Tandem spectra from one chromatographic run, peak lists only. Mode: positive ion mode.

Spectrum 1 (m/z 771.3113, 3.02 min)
242.102; 100.00
204.066; 90.48
224.092; 64.26
182.081; 28.86
172.039; 14.16
357.145; 12.13
209.068; 5.61
325.117; 4.11
348.132; 4.01
167.058; 3.33

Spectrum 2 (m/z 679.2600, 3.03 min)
373.140; 100.00
341.113; 36.11
313.118; 30.52
478.198; 24.26
305.113; 10.25
287.102; 8.75
359.123; 7.04
313.151; 4.13
339.099; 4.03
136.076; 3.93
342.121; 3.69
205.123; 3.55
599.246; 3.46
181.053; 3.21

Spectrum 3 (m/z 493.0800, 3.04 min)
493.077; 100.00
255.016; 34.28
417.069; 29.27
272.982; 22.66
196.974; 12.71
179.008; 12.41
243.084; 10.72
261.094; 8.11
341.061; 4.41
160.998; 4.31
139.016; 1.93
85.029; 1.91
120.966; 1.16
185.042; 1.04

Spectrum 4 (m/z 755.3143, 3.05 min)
401.135; 100.00
369.109; 71.48
566.214; 47.56
368.100; 20.29
387.118; 19.03
534.188; 17.65
341.114; 12.35
400.126; 9.61
315.097; 9.41
325.118; 5.91
166.087; 5.81
347.125; 4.72
138.092; 4.50
476.146; 3.75
220.096; 3.54
598.229; 3.22
506.193; 3.17

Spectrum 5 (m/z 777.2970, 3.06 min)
391.091; 100.00
777.296; 54.39
423.117; 29.96
347.100; 28.32
588.197; 20.09
332.077; 18.29
745.264; 15.05
369.107; 9.19
556.169; 8.71
589.210; 4.23
329.087; 4.14
179.056; 3.19
390.085; 3.15
422.106; 3.07

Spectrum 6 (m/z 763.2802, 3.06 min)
302.099; 100.00
498.165; 96.92
548.201; 90.04
544.204; 73.14
288.084; 66.26
719.290; 65.23
365.110; 62.35
701.283; 59.28
530.189; 53.96
763.282; 52.49
607.215; 50.49
459.174; 48.07
441.128; 45.92
329.087; 42.99
563.224; 41.80
562.216; 37.94
592.190; 32.10
338.099; 31.54
516.174; 30.08
512.177; 27.17
314.064; 24.08
303.107; 23.23
342.096; 22.41
179.055; 22.14
397.137; 21.06
513.187; 20.37
409.101; 20.23
745.266; 18.40

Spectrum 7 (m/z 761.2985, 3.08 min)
604.227; 100.00
484.185; 46.75
761.300; 25.54
572.202; 21.92
590.211; 16.78
331.105; 11.21
558.188; 7.23
496.184; 6.14
319.105; 5.31
439.142; 5.26
438.133; 4.86
397.143; 4.61
528.211; 4.22
218.079; 4.15
540.174; 3.37
513.186; 3.31
188.068; 3.11
557.174; 3.04
179.055; 3.04

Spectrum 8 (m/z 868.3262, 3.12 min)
563.190; 100.00
564.195; 24.37
578.176; 23.58
430.138; 6.61
164.071; 6.32
502.164; 6.15
534.185; 5.76
492.179; 5.04
481.042; 4.89
543.279; 4.79
771.753; 4.36
256.773; 3.98
91.992; 3.91

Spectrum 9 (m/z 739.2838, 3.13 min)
369.109; 100.00
534.187; 45.53
566.214; 30.08
399.119; 29.98
368.100; 23.08
341.114; 20.30
550.219; 19.71
400.127; 15.69
582.248; 15.49
401.134; 11.75
475.137; 8.29
166.086; 8.27
387.118; 7.08
295.108; 6.82
518.192; 6.48
325.118; 5.68
138.092; 5.44
339.098; 4.80
194.081; 4.43
371.162; 4.14
367.092; 4.03
447.143; 3.65
309.089; 3.16
279.077; 3.09
323.101; 3.07
493.150; 3.05

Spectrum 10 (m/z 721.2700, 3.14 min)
564.198; 100.00
164.071; 67.29
369.109; 52.69
532.172; 39.31
351.098; 33.89
401.135; 23.74
323.103; 12.73
546.188; 9.50
136.076; 9.01
514.159; 8.57
621.199; 8.10
306.097; 7.51
488.184; 7.50
504.179; 7.35
202.086; 5.65
325.119; 5.41
295.108; 5.34
490.160; 5.25
500.145; 5.25
472.152; 5.11
639.207; 5.03
486.163; 4.72
444.155; 4.41
489.153; 4.36
223.097; 4.25
341.115; 4.21
309.086; 4.16
108.081; 3.95

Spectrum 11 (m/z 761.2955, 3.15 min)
572.201; 100.00
604.228; 37.77
761.297; 32.71
578.177; 26.66
729.273; 21.47
546.221; 21.28
540.176; 15.09
557.178; 14.87
391.091; 12.77
423.115; 10.78
498.162; 10.60
347.102; 10.15
390.084; 9.50
528.211; 9.16
361.117; 8.91
422.107; 8.64
179.056; 7.96
496.183; 7.26
315.073; 6.73
346.093; 5.94
525.153; 5.91
697.245; 3.59
513.186; 3.41
363.096; 3.16

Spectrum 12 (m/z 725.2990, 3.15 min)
250.108; 100.00
568.202; 62.50
218.082; 57.23
305.113; 54.10
287.103; 36.84
339.134; 36.04
536.200; 31.25
236.092; 23.77
504.179; 22.00
357.144; 20.31
371.164; 20.21
136.076; 11.15
192.102; 10.89
321.123; 9.97
220.097; 9.27
567.197; 9.27
246.076; 8.18
348.107; 4.48
166.086; 4.17
269.091; 4.05
138.091; 3.92
506.191; 3.80
138.055; 3.71
349.111; 3.64
351.099; 3.58
371.122; 3.49
263.080; 3.41
311.139; 3.39

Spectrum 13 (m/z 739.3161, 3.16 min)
550.219; 100.00
582.247; 79.15
518.193; 31.27
166.087; 21.97
371.162; 20.24
287.139; 11.58
369.107; 10.72
500.182; 7.92
323.104; 7.51
356.101; 7.21
194.082; 6.68
534.187; 6.56
138.091; 5.85
399.119; 5.73
490.198; 5.63
204.066; 5.34
339.134; 5.19
136.075; 3.30
657.258; 3.20
152.071; 3.10

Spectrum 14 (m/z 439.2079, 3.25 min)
271.108; 100.00
287.103; 54.59
299.103; 36.60
335.125; 33.52
245.092; 29.61
317.113; 26.07
229.097; 25.49
318.121; 25.44
281.092; 21.63
300.110; 20.08
257.092; 18.64
305.115; 18.03
243.113; 16.11
304.080; 14.47
258.097; 12.61
258.079; 12.24
163.063; 11.60
256.083; 11.36
272.116; 10.74
276.086; 10.45
230.104; 9.59
316.107; 9.19
135.068; 8.84
292.082; 8.60
289.119; 8.00
290.103; 7.50
286.072; 7.38
244.121; 7.19

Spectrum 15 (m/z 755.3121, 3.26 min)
598.240; 100.00
417.129; 96.48
566.214; 39.09
305.113; 29.98
287.103; 27.08
306.097; 21.25
280.118; 19.32
385.103; 16.38
387.156; 12.74
432.151; 11.81
136.076; 9.54
534.186; 9.22
508.174; 8.49
275.080; 8.42
369.145; 8.39
182.081; 8.05
212.091; 7.28
194.081; 7.10
381.109; 6.77
355.130; 6.55
327.135; 6.08
301.118; 6.08
276.086; 5.34
401.136; 4.75
241.096; 4.72
154.050; 4.54
150.091; 4.53
502.162; 4.50

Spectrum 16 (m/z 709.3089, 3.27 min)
194.081; 100.00
212.092; 87.60
204.066; 31.84
152.071; 22.09
182.081; 20.57
301.118; 11.67
319.129; 8.87
333.144; 7.17
166.086; 6.87
309.123; 5.68
172.039; 4.81
259.108; 4.30
315.133; 4.17
341.150; 3.76
150.092; 3.69
283.108; 3.67
108.081; 3.25

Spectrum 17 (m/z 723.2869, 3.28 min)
566.213; 100.00
534.187; 25.71
306.097; 10.58
448.186; 7.55
280.118; 6.35
357.144; 5.84
287.103; 5.58
248.092; 5.36
325.117; 4.42
502.161; 3.82
305.114; 3.73
136.076; 3.69
164.071; 3.61
301.119; 3.59
215.107; 3.55
293.090; 3.01

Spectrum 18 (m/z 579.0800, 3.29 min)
579.078; 100.00
535.088; 57.18
255.016; 36.01
272.981; 23.02
303.105; 18.13
196.974; 15.83
179.008; 14.54
503.068; 14.26
285.094; 13.67
329.084; 13.20
493.075; 12.85
331.025; 7.56
459.079; 7.43
160.998; 6.60
417.068; 4.89
347.096; 4.78
383.073; 2.27
139.016; 2.19
120.966; 1.90
271.043; 1.82
127.038; 1.77

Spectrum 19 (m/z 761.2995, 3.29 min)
604.229; 100.00
761.295; 93.12
234.074; 37.84
484.183; 25.37
436.125; 25.15
572.199; 24.13
179.055; 21.90
717.308; 20.79
173.096; 20.70
590.202; 20.62
729.269; 18.71
421.100; 11.01
573.208; 10.67
215.107; 10.59
558.180; 9.86
657.286; 8.84
216.110; 8.59
613.296; 8.46
405.104; 7.83
209.153; 7.82
361.117; 7.68
482.167; 6.92
437.133; 6.81
526.161; 6.32
472.188; 6.09
91.914; 5.15
210.158; 5.13
552.941; 5.08

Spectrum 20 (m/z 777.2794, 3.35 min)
234.074; 100.00
673.254; 26.93
279.091; 25.59
629.264; 19.76
733.398; 18.02
297.100; 16.22
717.341; 14.88
261.081; 9.67
733.280; 9.52
248.089; 9.21
321.099; 9.19
179.055; 8.62
333.100; 8.22
441.141; 6.79
307.086; 6.00
98.976; 5.80
349.098; 5.45
389.130; 5.22
289.076; 4.96
736.966; 4.72
305.105; 4.59
620.220; 4.56
116.986; 4.54
158.072; 4.48
377.113; 4.48
234.051; 4.46
277.109; 4.27
549.759; 4.20

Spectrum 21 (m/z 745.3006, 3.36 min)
179.055; 100.00
248.089; 65.97
574.179; 52.73
588.195; 21.97
314.064; 19.36
329.088; 16.71
542.156; 16.17
364.140; 15.73
180.063; 15.31
589.206; 12.52
685.358; 10.00
302.099; 8.09
148.037; 8.06
405.165; 6.48
557.180; 4.66
419.120; 4.60

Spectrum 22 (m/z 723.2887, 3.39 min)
566.214; 100.00
534.187; 24.91
306.097; 10.62
287.103; 6.93
502.162; 6.74
280.118; 6.70
305.113; 5.95
248.092; 4.75
301.118; 4.00
136.076; 3.83
474.169; 3.53
357.146; 3.37
278.066; 3.28
355.130; 3.12

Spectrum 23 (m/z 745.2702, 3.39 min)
574.180; 100.00
745.270; 56.54
588.195; 37.16
329.087; 31.93
314.063; 23.17
589.204; 23.06
542.154; 19.92
302.100; 16.10
327.094; 5.39
179.055; 5.38
557.176; 5.12
341.111; 4.77

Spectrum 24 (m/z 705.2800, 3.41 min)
548.203; 100.00
516.177; 53.32
136.076; 19.24
517.186; 10.33
566.212; 9.94
549.210; 9.55
488.182; 7.51
365.113; 5.31
534.192; 5.18

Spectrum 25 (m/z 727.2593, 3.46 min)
727.259; 100.00
570.185; 64.31
480.153; 62.01
571.193; 57.81
539.166; 57.37
556.169; 43.85
421.101; 26.95
524.143; 26.95
391.090; 24.17
172.073; 20.92
512.180; 18.30
347.100; 17.49
331.069; 17.03
495.177; 16.39
332.077; 12.72
390.083; 10.25
496.189; 8.95
452.161; 8.03
572.200; 7.96
179.055; 7.95
540.175; 6.72
346.092; 6.61
419.084; 6.35
423.115; 6.34
363.095; 6.28
345.084; 6.25
150.091; 6.22
377.111; 6.13

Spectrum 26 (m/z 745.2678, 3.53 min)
574.180; 100.00
745.267; 72.51
588.195; 34.99
329.087; 30.22
314.063; 26.07
589.201; 25.46
685.356; 21.58
562.180; 18.65
179.055; 16.28
172.073; 16.26
542.153; 14.31
405.106; 12.24
302.100; 11.54
393.070; 5.32
283.043; 5.30
309.083; 4.84
665.318; 3.66
187.112; 3.63
557.187; 3.60
701.315; 3.53
207.192; 3.29

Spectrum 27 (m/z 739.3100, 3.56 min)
369.108; 100.00
550.219; 68.51
368.101; 38.43
401.135; 35.28
400.127; 20.10
315.097; 16.42
518.193; 15.55
482.298; 13.56
341.114; 13.34
387.118; 11.07
204.101; 6.75
347.125; 6.68
150.092; 6.63
224.093; 6.60
464.288; 5.75
242.102; 5.52
295.109; 4.51
182.082; 3.94
500.308; 3.69
481.298; 3.63
95.049; 3.18
490.193; 3.15

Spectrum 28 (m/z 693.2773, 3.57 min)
204.066; 100.00
318.121; 32.76
300.110; 24.57
172.039; 16.70
272.116; 11.82
287.103; 10.46
258.100; 10.15
341.150; 10.08
230.105; 9.96
309.123; 9.00
271.107; 8.95
336.132; 6.27
244.121; 6.23
504.205; 5.50
108.081; 4.83
536.231; 4.59
305.113; 4.58
289.118; 3.96
245.092; 3.79
243.113; 3.69
150.092; 3.59
327.133; 3.28

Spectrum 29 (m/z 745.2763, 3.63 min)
578.175; 100.00
685.357; 96.35
525.186; 60.95
557.216; 59.66
391.092; 57.64
466.174; 53.95
597.304; 51.67
390.081; 51.14
329.089; 50.11
701.314; 47.79
713.282; 46.20
423.117; 45.10
574.178; 44.64
641.296; 40.19
422.107; 37.28
542.184; 25.53
556.205; 25.21
179.056; 25.19
347.101; 24.87
332.076; 24.81
510.162; 23.50
363.097; 23.33
481.198; 19.94
588.178; 19.89
346.094; 18.00
331.070; 17.84
314.063; 10.84
524.177; 9.66

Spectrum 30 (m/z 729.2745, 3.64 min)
391.090; 100.00
423.117; 44.75
332.077; 40.04
347.101; 38.40
572.200; 15.43
540.174; 13.67
541.182; 12.42
422.109; 11.16
497.193; 11.11
558.183; 9.80
482.169; 9.71
697.248; 9.63
179.055; 9.54
390.082; 9.43
573.209; 8.95
579.182; 8.87
369.106; 8.40
729.270; 8.12
526.158; 7.45
496.185; 6.74
293.089; 4.79
329.087; 4.68
363.097; 4.66
346.093; 4.45
331.070; 3.83
376.068; 3.64

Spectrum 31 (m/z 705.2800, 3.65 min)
548.203; 100.00
516.177; 52.98
150.091; 27.95
531.176; 18.79
486.167; 14.72
472.187; 10.13
442.180; 8.01
399.119; 7.92
367.093; 6.26
369.108; 6.02
517.185; 5.88
499.150; 5.82
488.182; 5.79
427.159; 5.51
471.153; 5.15
458.173; 4.21
549.210; 4.02
426.151; 3.64
215.107; 3.59
194.081; 3.57
440.163; 3.42
503.182; 3.40
484.150; 3.27
295.107; 3.17
173.096; 3.16
293.092; 3.07

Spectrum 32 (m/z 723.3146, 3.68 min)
399.119; 100.00
369.109; 82.96
368.101; 72.51
400.127; 59.81
518.192; 29.27
341.113; 21.84
550.219; 18.41
295.107; 15.89
150.092; 13.64
367.093; 13.55
401.135; 12.74
339.098; 12.54
215.107; 11.06
566.215; 10.37
281.091; 8.65
173.096; 8.64
475.136; 7.19
353.114; 6.92
309.087; 6.74
233.117; 6.47
187.111; 6.43
387.119; 6.41
325.119; 6.29
279.076; 6.16
145.101; 4.22
321.086; 4.17
323.102; 4.03
194.081; 4.01

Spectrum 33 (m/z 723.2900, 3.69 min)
399.119; 100.00
369.109; 80.03
368.101; 71.24
400.127; 59.77
518.193; 27.95
550.219; 19.15
341.114; 16.83
150.091; 13.34
401.135; 13.04
295.107; 12.57
367.093; 11.27
339.098; 10.30
566.214; 9.58
475.138; 9.14
279.077; 7.17
281.092; 6.50
387.120; 6.32
325.118; 5.87
309.087; 5.57
483.303; 5.00
353.114; 4.98
323.102; 4.28
293.092; 4.28
296.114; 4.04
381.109; 3.82
447.144; 3.50
321.086; 3.18

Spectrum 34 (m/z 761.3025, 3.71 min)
391.090; 100.00
423.116; 34.11
347.101; 30.42
761.300; 28.27
572.202; 24.07
332.076; 21.19
729.271; 8.10
573.208; 7.81
540.175; 7.38
369.107; 7.17
363.096; 5.97
604.226; 5.15
329.088; 4.82
390.082; 4.38

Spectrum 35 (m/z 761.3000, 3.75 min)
391.090; 100.00
572.201; 48.32
423.116; 39.31
761.293; 37.23
540.175; 20.54
347.101; 19.89
329.087; 19.64
332.076; 9.03
729.270; 8.89
496.183; 8.38
411.760; 5.63
141.823; 5.62
390.081; 4.94
679.843; 4.71
178.100; 4.33
156.072; 4.26

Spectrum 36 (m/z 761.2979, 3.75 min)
391.090; 100.00
423.116; 42.48
572.200; 41.70
761.298; 29.96
347.100; 15.87
369.105; 13.98
329.085; 11.10
332.077; 9.51
573.208; 7.67
540.171; 6.37
729.277; 5.29
314.063; 3.33
317.090; 3.17

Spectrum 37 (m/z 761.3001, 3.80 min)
391.090; 100.00
761.304; 49.39
423.118; 32.28
572.201; 28.71
347.102; 10.85
599.259; 8.07
329.088; 6.47
102.110; 5.52

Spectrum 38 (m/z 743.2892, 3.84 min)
437.132; 100.00
361.116; 35.79
346.093; 33.33
593.199; 28.25
393.142; 23.99
405.106; 18.98
587.226; 13.64
363.095; 12.04
378.119; 11.90
331.068; 10.74
422.108; 10.33
423.115; 9.01
407.084; 8.51
743.287; 7.98
594.206; 7.82
586.216; 7.70
438.140; 6.94
391.091; 6.58
572.201; 6.33
562.182; 5.78
349.117; 5.62
347.101; 5.55
540.175; 4.89
554.186; 4.27
179.056; 3.72
377.111; 3.37

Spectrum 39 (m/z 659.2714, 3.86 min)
502.197; 100.00
472.150; 39.75
454.140; 30.05
365.114; 21.41
609.231; 20.46
426.145; 11.80
150.091; 11.54
520.208; 11.44
484.186; 10.88
503.202; 8.18
339.135; 4.87
428.157; 4.86
458.206; 4.55
659.264; 4.16
474.201; 4.10
627.247; 3.67
347.104; 3.50
577.188; 3.12
400.166; 3.00

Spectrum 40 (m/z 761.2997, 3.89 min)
425.095; 100.00
590.209; 72.12
761.299; 56.54
605.235; 48.32
329.088; 37.77
302.100; 33.33
440.119; 28.69
325.116; 27.08
459.173; 26.86
314.064; 26.73
596.184; 26.17
298.068; 20.80
393.067; 10.73
558.185; 9.13
441.129; 9.04
604.227; 8.69
330.093; 8.56
439.110; 6.90
288.083; 6.49
642.770; 6.22
645.128; 6.05
729.274; 5.82
170.198; 5.44
219.238; 5.32

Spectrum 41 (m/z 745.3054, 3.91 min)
556.207; 100.00
745.305; 32.30
588.234; 24.72
541.183; 24.05
530.228; 12.74
713.282; 10.88
468.157; 7.92
166.950; 6.27
407.937; 5.85
312.673; 5.57

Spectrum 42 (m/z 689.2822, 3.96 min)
532.209; 100.00
500.184; 53.66
501.192; 29.15
533.216; 17.24
566.216; 8.67
486.164; 6.34
365.115; 6.15
428.198; 5.57
351.100; 4.94
262.035; 4.44
75.946; 3.54

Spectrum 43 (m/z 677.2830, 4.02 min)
250.108; 100.00
289.118; 70.75
218.081; 66.89
271.108; 36.06
339.134; 33.13
236.092; 23.72
488.184; 19.58
520.208; 18.74
357.145; 18.25
371.162; 15.05
243.113; 11.63
351.098; 10.80
472.186; 5.87
246.076; 5.40
204.066; 4.08
490.197; 3.51
122.060; 3.19
321.124; 3.11

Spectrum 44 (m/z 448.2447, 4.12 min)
234.076; 100.00
339.134; 13.68
204.066; 13.40
202.050; 12.23
371.161; 10.29
311.139; 3.56

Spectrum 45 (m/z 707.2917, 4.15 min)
550.219; 100.00
518.194; 25.49
306.096; 13.39
248.092; 8.05
280.117; 7.78
458.171; 7.62
278.066; 3.43

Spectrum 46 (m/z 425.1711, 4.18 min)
393.144; 100.00
425.169; 23.14
361.116; 18.92

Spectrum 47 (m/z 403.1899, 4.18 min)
204.066; 100.00
339.134; 54.49
289.118; 33.50
172.040; 19.10
311.139; 15.20
339.097; 10.95
271.108; 9.61
150.091; 7.12
148.076; 6.42
371.162; 4.95
243.114; 4.42

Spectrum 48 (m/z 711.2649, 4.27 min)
464.159; 100.00
523.172; 70.12
711.265; 66.11
554.190; 62.70
508.150; 22.53
555.198; 21.73
479.182; 18.90
540.174; 16.26
466.175; 8.92
496.182; 6.26
362.098; 4.13
554.993; 3.90

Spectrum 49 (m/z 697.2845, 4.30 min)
526.196; 100.00
697.282; 45.43
508.185; 13.51
494.168; 11.27
318.984; 3.26
554.717; 3.21
568.362; 3.02

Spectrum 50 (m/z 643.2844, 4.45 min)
597.273; 100.00
583.258; 46.83
213.044; 24.06
615.284; 22.49
195.033; 16.00
601.265; 15.17
215.061; 9.10
283.085; 7.03
431.177; 5.80
617.321; 5.52
629.285; 4.75
613.707; 4.61
419.894; 4.25

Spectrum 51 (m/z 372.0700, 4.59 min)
98.984; 100.00
174.992; 33.30
251.000; 18.88
327.008; 6.37

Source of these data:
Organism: Cucumis melo
Instrument: Q Exactive
Study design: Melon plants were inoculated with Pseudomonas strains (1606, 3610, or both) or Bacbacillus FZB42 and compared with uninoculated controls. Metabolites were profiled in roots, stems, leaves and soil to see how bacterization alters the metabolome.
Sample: material: leaf 6; treatment: Pseudomonas 3610
Project: bacterized plants
